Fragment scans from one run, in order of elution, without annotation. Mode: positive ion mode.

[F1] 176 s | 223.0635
54.9481; 100,
56.9960; 6,
69.0220; 5,
78.9921; 13,
81.0831; 30,
83.0860; 3,
95.0660; 5,
97.0630; 3,
99.1190; 2,
105.0120; 41,
107.0430; 2,
109.0120; 4,
119.1190; 3,
123.1471; 3,
146.9860; 7,
151.0791; 3,
164.9840; 3,
209.0910; 6

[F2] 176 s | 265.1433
54.9650; 46,
56.9421; 91,
59.0421; 39,
81.0221; 77,
83.0370; 37,
95.0301; 100,
97.0340; 42,
109.0240; 44,
121.0700; 53,
133.0670; 48,
138.9321; 37,
149.1061; 41,
163.2120; 45,
177.1550; 59,
205.1330; 39,
207.0871; 37,
208.9460; 49,
246.9940; 62

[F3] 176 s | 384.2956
58.9410; 100,
69.0650; 13,
70.9510; 15,
83.1001; 23,
88.1050; 15,
99.0640; 17,
116.9720; 16,
179.0630; 11,
184.1500; 16,
210.2420; 20,
243.1900; 11,
276.1370; 14,
288.8250; 18,
337.8400; 13,
344.3250; 12,
365.9531; 26,
366.3910; 23,
367.2660; 16

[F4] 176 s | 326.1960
56.9700; 21,
58.9661; 100,
70.9470; 23,
84.9980; 19,
88.1120; 16,
89.0370; 25,
99.0130; 21,
114.9860; 7,
117.1070; 16,
121.1001; 29,
160.1251; 7,
164.9880; 11,
183.0400; 34,
210.1670; 8,
233.2420; 7,
238.1400; 7,
250.1250; 8,
273.0600; 7

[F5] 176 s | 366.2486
56.9100; 78,
83.1130; 18,
88.0770; 43,
88.9101; 19,
96.9601; 28,
99.1100; 27,
101.0360; 100,
111.1340; 23,
113.0250; 21,
115.0050; 32,
121.1330; 19,
149.1420; 21,
156.9060; 49,
176.9291; 19,
204.1250; 18,
224.9431; 27,
247.3031; 19,
288.9890; 27

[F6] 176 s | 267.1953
69.8800; 39,
81.0270; 100,
96.1230; 39,
97.0910; 60,
98.8600; 52,
107.9880; 57,
123.0600; 80,
133.1370; 32,
144.0690; 49,
153.9430; 48,
166.0050; 49,
177.0220; 79,
190.9350; 32,
194.9530; 36,
231.9600; 57,
240.2420; 48,
249.9091; 32,
251.0610; 35

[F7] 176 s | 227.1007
54.9781; 100,
56.9090; 3,
68.9331; 2,
73.0021; 17,
83.0721; 46,
95.0260; 3,
107.0800; 2,
109.0930; 3,
121.0490; 3,
123.0951; 4,
148.9880; 2,
209.1830; 6,
227.1001; 39

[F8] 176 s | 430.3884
73.0580; 8,
86.0550; 7,
91.0180; 44,
99.0740; 21,
140.1710; 7,
148.9660; 18,
167.1111; 19,
168.8951; 7,
203.1570; 12,
204.2320; 27,
205.1310; 25,
324.8930; 8,
341.0581; 11,
341.9790; 8,
342.3640; 11,
358.8390; 18,
359.1590; 30,
359.9810; 100

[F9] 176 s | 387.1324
72.9591; 21,
91.0051; 23,
148.9900; 36,
150.9780; 14,
167.0381; 27,
168.9841; 13,
221.1041; 23,
222.0131; 16,
223.0780; 35,
225.0060; 57,
226.1030; 23,
227.0320; 100,
229.0140; 26,
238.9960; 37,
241.1711; 26,
297.1670; 27,
299.0130; 18,
301.0090; 38

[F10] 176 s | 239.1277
56.9640; 19,
71.0080; 5,
72.9820; 42,
81.0220; 7,
83.0300; 5,
89.0441; 17,
91.0631; 48,
95.0690; 9,
105.0300; 24,
109.0971; 7,
111.0460; 5,
123.0180; 13,
133.0560; 5,
137.0260; 6,
148.9480; 6,
165.0520; 7,
211.0911; 8,
221.0690; 100

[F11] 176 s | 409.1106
57.0030; 10,
101.1280; 16,
110.9610; 6,
119.1470; 6,
123.0760; 7,
137.1420; 8,
213.0720; 7,
228.9820; 100,
230.9590; 11,
237.0370; 7,
239.2661; 8,
259.3160; 6,
271.0150; 80,
288.8570; 6,
349.0590; 6,
380.7880; 8,
391.3950; 8,
407.2931; 7

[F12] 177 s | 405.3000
57.0410; 33,
70.9500; 73,
149.0420; 98,
221.0180; 30,
222.0590; 61,
224.1040; 38,
226.0280; 53,
227.0190; 100,
227.9200; 51,
228.2340; 42,
239.1541; 36,
241.1380; 27,
296.9920; 54,
298.0750; 79,
301.0270; 42,
302.1650; 27,
315.8501; 27,
316.2670; 31

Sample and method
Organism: Homo sapiens
Acquired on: Orbitrap Eclipse
Study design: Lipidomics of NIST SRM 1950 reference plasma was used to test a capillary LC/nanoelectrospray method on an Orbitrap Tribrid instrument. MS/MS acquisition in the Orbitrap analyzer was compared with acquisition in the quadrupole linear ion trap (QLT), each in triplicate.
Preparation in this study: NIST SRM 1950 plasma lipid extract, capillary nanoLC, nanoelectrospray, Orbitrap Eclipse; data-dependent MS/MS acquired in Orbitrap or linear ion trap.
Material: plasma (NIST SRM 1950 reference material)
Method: MS/MS in quadrupole linear ion trap
Study: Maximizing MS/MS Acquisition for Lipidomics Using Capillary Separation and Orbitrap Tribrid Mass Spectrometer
